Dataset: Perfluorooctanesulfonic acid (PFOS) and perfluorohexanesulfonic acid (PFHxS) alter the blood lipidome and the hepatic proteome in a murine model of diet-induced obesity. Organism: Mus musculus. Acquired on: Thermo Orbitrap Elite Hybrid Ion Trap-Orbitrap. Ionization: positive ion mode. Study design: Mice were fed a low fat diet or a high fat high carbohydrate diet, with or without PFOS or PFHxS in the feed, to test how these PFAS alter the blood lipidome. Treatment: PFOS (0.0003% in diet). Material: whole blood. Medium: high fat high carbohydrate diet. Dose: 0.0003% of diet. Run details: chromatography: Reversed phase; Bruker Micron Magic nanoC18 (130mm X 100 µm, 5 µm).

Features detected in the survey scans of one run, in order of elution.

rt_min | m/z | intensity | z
44.59 | 354.791 | 2.7e3 | -
44.59 | 355.459 | 2.4e3 | -
44.59 | 354.705 | 2.3e3 | -
44.59 | 355.359 | 2.2e3 | -
44.59 | 355.508 | 2.0e3 | -
44.59 | 355.566 | 2.0e3 | -
44.59 | 354.579 | 1.6e3 | -
44.59 | 354.766 | 1.3e3 | -
44.61 | 355.552 | 2.5e3 | -
44.63 | 354.651 | 2.0e3 | -
44.66 | 355.488 | 1.7e3 | -
44.66 | 355.374 | 1.5e3 | -
44.72 | 758.567 | 8.6e3 | 1
44.72 | 734.567 | 5.3e3 | 1
44.72 | 365.266 | 4.2e3 | -
44.72 | 786.599 | 3.3e3 | 1
44.72 | 1227.297 | 2.4e3 | 1
44.72 | 577.089 | 2.3e3 | -
44.72 | 927.267 | 2.2e3 | -
44.72 | 457.120 | 2.1e3 | -
44.72 | 553.016 | 2.0e3 | -
44.72 | 577.518 | 1.7e3 | -
44.72 | 1338.342 | 1.6e3 | -
44.72 | 753.612 | 1.6e3 | -
44.72 | 461.115 | 1.6e3 | -
44.72 | 797.199 | 1.3e3 | -
44.72 | 383.243 | 1.1e3 | -
44.79 | 565.564 | 2.0e4 | 1
44.79 | 369.086 | 1.6e4 | 1
44.79 | 765.154 | 1.3e4 | 1
44.79 | 855.204 | 1.3e4 | -
44.79 | 523.114 | 1.2e4 | -
44.79 | 781.186 | 1.1e4 | 1
44.79 | 527.158 | 1.0e4 | 1
44.79 | 760.199 | 1.0e4 | 1
44.79 | 929.223 | 8.9e3 | 1
44.79 | 639.627 | 8.2e3 | 1
44.79 | 857.203 | 7.4e3 | 1
44.79 | 369.351 | 6.9e3 | -
44.79 | 576.158 | 6.0e3 | 1
44.79 | 760.583 | 5.9e3 | -
44.79 | 603.156 | 5.9e3 | 1
44.79 | 850.249 | 5.7e3 | 1
44.79 | 1077.261 | 5.1e3 | -
44.79 | 1154.278 | 4.6e3 | -
44.79 | 778.210 | 3.4e3 | -
44.79 | 485.114 | 3.3e3 | -
44.79 | 370.355 | 3.2e3 | -
44.79 | 354.337 | 3.1e3 | -
44.79 | 695.113 | 3.0e3 | -
44.79 | 1072.305 | 2.9e3 | 1
44.79 | 433.046 | 2.8e3 | -
44.79 | 547.093 | 2.8e3 | -
44.79 | 1301.316 | 2.7e3 | -
44.79 | 647.182 | 2.6e3 | -
44.79 | 563.144 | 2.5e3 | -
44.79 | 559.131 | 2.5e3 | -
44.79 | 619.134 | 2.4e3 | -
44.79 | 596.136 | 2.3e3 | -
44.79 | 769.149 | 2.2e3 | -
44.79 | 517.122 | 2.2e3 | -
44.79 | 789.617 | 2.2e3 | -
44.79 | 1150.321 | 2.2e3 | -
44.79 | 908.236 | 2.2e3 | 1
44.79 | 663.159 | 2.1e3 | -
44.79 | 367.300 | 2.1e3 | -
44.79 | 914.191 | 2.0e3 | -
44.79 | 529.083 | 2.0e3 | -
44.79 | 1222.344 | 1.9e3 | -
44.79 | 853.250 | 1.9e3 | -
44.79 | 1075.304 | 1.7e3 | -
44.79 | 421.993 | 1.6e3 | -
44.79 | 715.087 | 1.6e3 | -
44.79 | 1220.343 | 1.6e3 | 1
44.79 | 895.227 | 1.5e3 | -
44.79 | 536.165 | 1.5e3 | -
44.79 | 778.230 | 1.5e3 | -
44.79 | 1119.282 | 1.5e3 | -
44.79 | 428.506 | 1.5e3 | -
44.79 | 785.129 | 1.5e3 | -
44.79 | 987.211 | 1.4e3 | 1
44.79 | 605.119 | 1.4e3 | -
44.79 | 593.120 | 1.4e3 | -
44.79 | 802.160 | 1.3e3 | -
44.79 | 833.239 | 1.3e3 | -
44.79 | 757.025 | 1.3e3 | -
44.79 | 1024.216 | 1.3e3 | -
44.79 | 594.599 | 1.3e3 | -
44.79 | 537.966 | 1.2e3 | -
44.79 | 385.081 | 1.1e3 | -
44.86 | 483.133 | 1.3e4 | 1
44.86 | 677.174 | 4.3e3 | 1
44.86 | 925.268 | 4.0e3 | -
44.86 | 694.115 | 3.9e3 | -
44.86 | 1079.261 | 3.9e3 | -
44.86 | 693.151 | 2.6e3 | -
44.86 | 579.533 | 2.4e3 | -
44.86 | 771.077 | 2.0e3 | -
44.86 | 705.188 | 1.8e3 | -
44.86 | 754.173 | 1.7e3 | -
44.86 | 1156.277 | 1.4e3 | -
44.86 | 982.254 | 1.3e3 | -
44.86 | 551.502 | 1.2e3 | -
44.86 | 1299.318 | 1.1e3 | -
44.93 | 469.117 | 1.3e4 | 1
44.93 | 538.142 | 2.1e3 | -
44.93 | 641.088 | 1.3e3 | -
44.93 | 703.573 | 1.2e3 | -
45.01 | 354.346 | 2.0e3 | -
45.01 | 381.298 | 1.9e3 | -
45.07 | 429.513 | 2.1e3 | -
45.15 | 355.434 | 2.0e3 | -
45.15 | 354.723 | 1.6e3 | -
45.18 | 402.988 | 2.9e3 | -
45.18 | 429.679 | 2.3e3 | -
45.18 | 428.646 | 2.0e3 | -
45.18 | 354.624 | 1.8e3 | -
45.18 | 428.691 | 1.6e3 | -
45.18 | 429.753 | 1.5e3 | -
45.18 | 363.029 | 1.3e3 | -
45.18 | 354.599 | 9.9e2 | -
45.22 | 429.442 | 5.2e3 | 3
45.22 | 449.121 | 4.9e3 | -
45.22 | 354.807 | 3.3e3 | -
45.22 | 429.639 | 3.2e3 | -
45.22 | 355.491 | 3.1e3 | -
45.22 | 430.441 | 2.9e3 | -
45.22 | 428.391 | 2.9e3 | -
45.22 | 429.459 | 2.7e3 | -
45.22 | 355.463 | 2.7e3 | -
45.22 | 428.611 | 2.5e3 | -
45.22 | 355.598 | 2.4e3 | -
45.22 | 355.474 | 2.3e3 | -
45.22 | 428.548 | 2.3e3 | -
45.22 | 429.600 | 2.3e3 | -
45.22 | 429.701 | 2.2e3 | -
45.22 | 355.486 | 2.1e3 | -
45.22 | 429.487 | 1.9e3 | -
45.22 | 429.687 | 1.9e3 | -
45.22 | 430.537 | 1.9e3 | -
45.22 | 780.209 | 1.9e3 | -
45.22 | 366.013 | 1.8e3 | -
45.22 | 354.728 | 1.8e3 | -
45.22 | 354.664 | 1.7e3 | -
45.22 | 802.179 | 1.7e3 | -
45.22 | 494.049 | 1.7e3 | -
45.22 | 428.463 | 1.7e3 | -
45.22 | 430.691 | 1.6e3 | -
45.22 | 428.398 | 1.5e3 | -
45.22 | 685.003 | 1.4e3 | -
45.22 | 355.413 | 1.3e3 | -
45.22 | 354.658 | 1.3e3 | -
45.29 | 427.923 | 6.6e3 | -
45.29 | 628.513 | 3.3e3 | -
45.29 | 428.528 | 2.6e3 | -
45.29 | 428.448 | 1.8e3 | -
45.29 | 355.521 | 1.7e3 | -
45.29 | 430.794 | 1.6e3 | -
45.29 | 354.687 | 1.5e3 | -
45.29 | 429.728 | 1.5e3 | -
45.35 | 360.066 | 2.4e3 | -
45.35 | 429.536 | 2.0e3 | -
45.35 | 355.544 | 1.7e3 | -
45.35 | 354.604 | 1.2e3 | -
45.40 | 354.616 | 2.0e3 | -
45.43 | 429.583 | 2.5e3 | -
45.43 | 429.554 | 2.4e3 | -
45.43 | 429.738 | 2.1e3 | -
45.43 | 428.541 | 1.6e3 | -
45.43 | 355.512 | 1.4e3 | -
45.50 | 428.591 | 2.5e3 | -
45.57 | 513.143 | 2.8e3 | -
45.57 | 547.093 | 2.8e3 | -
45.57 | 525.111 | 2.2e3 | -
45.57 | 384.334 | 1.9e3 | -
45.57 | 429.769 | 1.6e3 | -
45.64 | 855.204 | 1.9e4 | -
45.64 | 691.155 | 1.8e4 | -
45.64 | 576.158 | 1.4e4 | 1
45.64 | 562.143 | 1.0e4 | 1
45.64 | 693.151 | 4.9e3 | -
45.64 | 695.113 | 3.4e3 | -
45.64 | 429.561 | 3.2e3 | -
45.64 | 617.117 | 3.1e3 | -
45.64 | 784.184 | 3.1e3 | -
45.64 | 428.562 | 3.0e3 | -
45.64 | 753.173 | 3.0e3 | -
45.64 | 726.212 | 2.9e3 | -
45.64 | 429.609 | 2.8e3 | -
45.64 | 428.611 | 2.8e3 | -
45.64 | 1080.259 | 2.4e3 | -
45.64 | 610.985 | 2.4e3 | -
45.64 | 477.037 | 2.4e3 | -
45.64 | 429.498 | 2.4e3 | -
45.64 | 579.533 | 2.4e3 | -
45.64 | 393.298 | 2.3e3 | -
45.64 | 913.192 | 2.2e3 | -
45.64 | 1299.317 | 2.2e3 | -
45.64 | 354.675 | 2.2e3 | -
45.64 | 355.477 | 2.1e3 | -
